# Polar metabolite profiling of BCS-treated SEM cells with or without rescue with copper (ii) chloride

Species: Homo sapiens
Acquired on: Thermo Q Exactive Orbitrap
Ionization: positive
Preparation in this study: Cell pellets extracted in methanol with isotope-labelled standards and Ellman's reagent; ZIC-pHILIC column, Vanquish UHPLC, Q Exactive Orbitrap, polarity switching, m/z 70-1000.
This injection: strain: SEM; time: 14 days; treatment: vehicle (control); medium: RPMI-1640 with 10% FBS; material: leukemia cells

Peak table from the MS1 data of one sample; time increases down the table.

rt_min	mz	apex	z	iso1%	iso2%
3.22	104.071	7.0e5	-	-	-
3.22	156.065	6.7e5	-	-	-
3.22	247.021	4.8e5	-	-	-
3.22	438.219	1.4e5	-	-	-
3.22	537.020	7.6e4	-	-	-
3.24	113.023	5.1e5	-	-	-
3.24	761.985	1.8e5	-	-	-
3.24	157.170	1.2e5	-	-	-
3.24	130.050	8.9e4	-	-	-
3.24	140.082	8.0e4	-	-	-
3.24	192.087	7.5e4	-	-	-
3.24	263.096	6.8e4	-	-	-
3.24	87.044	6.4e4	-	-	-
3.24	247.173	6.3e4	-	-	-
3.24	227.128	5.7e4	-	-	-
3.27	498.879	4.7e5	-	-	-
3.27	146.081	1.6e5	-	-	-
3.27	188.092	1.4e5	-	-	-
3.27	500.875	1.4e5	-	-	-
3.27	674.958	1.0e5	-	-	-
3.27	189.123	8.3e4	-	-	-
3.27	164.067	7.1e4	-	-	-
3.27	208.068	5.9e4	-	-	-
3.29	257.065	2.4e5	-	-	-
3.29	472.914	1.8e5	-	-	-
3.29	189.066	1.2e5	-	-	-
3.29	148.097	1.2e5	-	-	-
3.29	663.021	1.1e5	-	-	-
3.29	171.065	9.4e4	-	-	-
3.29	195.138	8.4e4	-	-	-
3.29	631.025	6.4e4	-	-	-
3.29	253.128	5.8e4	-	-	-
3.32	187.071	1.7e5	-	-	-
3.32	190.107	1.6e5	-	-	-
3.32	215.139	7.6e4	-	-	-
3.32	218.102	7.3e4	-	-	-
3.32	153.127	6.8e4	-	-	-
3.32	477.985	6.5e4	-	-	-
3.32	183.065	6.4e4	-	-	-
3.34	243.112	4.2e5	-	-	-
3.34	128.071	2.8e5	-	-	-
3.34	97.076	2.2e5	-	-	-
3.34	154.044	1.3e5	-	-	-
3.34	97.651	1.0e5	-	-	-
3.34	913.844	9.7e4	-	-	-
3.34	250.093	8.9e4	-	-	-
3.34	282.206	8.2e4	-	-	-
3.34	284.294	7.9e4	-	-	-
3.34	274.274	7.2e4	-	-	-
3.34	214.071	6.1e4	-	-	-
3.34	136.087	6.0e4	-	-	-
3.37	126.055	4.4e5	-	-	-
3.37	283.078	2.7e5	-	-	-
3.37	272.060	1.4e5	-	-	-
3.37	354.335	9.3e4	-	-	-
3.37	219.076	9.1e4	-	-	-
3.37	168.069	7.8e4	-	-	-
3.37	528.910	7.7e4	-	-	-
3.37	253.180	6.6e4	-	-	-
3.39	662.018	3.6e5	-	-	-
3.39	170.045	3.4e5	-	-	-
3.39	254.108	1.7e5	-	-	-
3.39	240.086	1.0e5	-	-	-
3.39	926.818	9.3e4	-	-	-
3.39	224.055	9.1e4	-	-	-
3.39	193.061	6.1e4	-	-	-
3.41	912.843	3.0e5	-	-	-
3.41	128.143	2.7e5	-	-	-
3.41	900.854	2.2e5	-	-	-
3.41	199.108	1.9e5	-	-	-
3.41	600.059	1.8e5	-	-	-
3.41	518.256	1.8e5	-	-	-
3.41	204.123	1.4e5	-	-	-
3.41	301.089	1.3e5	-	-	-
3.41	166.097	1.0e5	-	-	-
3.41	601.052	9.3e4	-	-	-
3.41	97.101	9.0e4	-	-	-
3.41	271.081	7.4e4	-	-	-
3.41	254.175	6.4e4	-	-	-
3.41	398.176	6.0e4	-	-	-
3.44	255.050	4.4e5	-	-	-
3.44	347.144	2.3e5	-	-	-
3.44	506.256	1.5e5	-	-	-
3.44	461.206	1.4e5	-	-	-
3.44	533.017	1.3e5	-	-	-
3.44	158.081	1.1e5	-	-	-
3.44	174.204	9.8e4	-	-	-
3.44	475.987	9.5e4	-	-	-
3.44	219.097	6.9e4	-	-	-
3.46	207.074	3.5e5	-	-	-
3.46	139.050	2.8e5	-	-	-
3.46	480.948	2.5e5	-	-	-
3.46	474.008	1.8e5	-	-	-
3.46	185.082	1.6e5	-	-	-
3.46	121.076	1.3e5	-	-	-
3.46	139.087	1.3e5	-	-	-
3.46	235.169	8.8e4	-	-	-
3.46	627.925	8.7e4	-	-	-
3.46	212.103	8.6e4	-	-	-
3.46	163.148	8.3e4	-	-	-
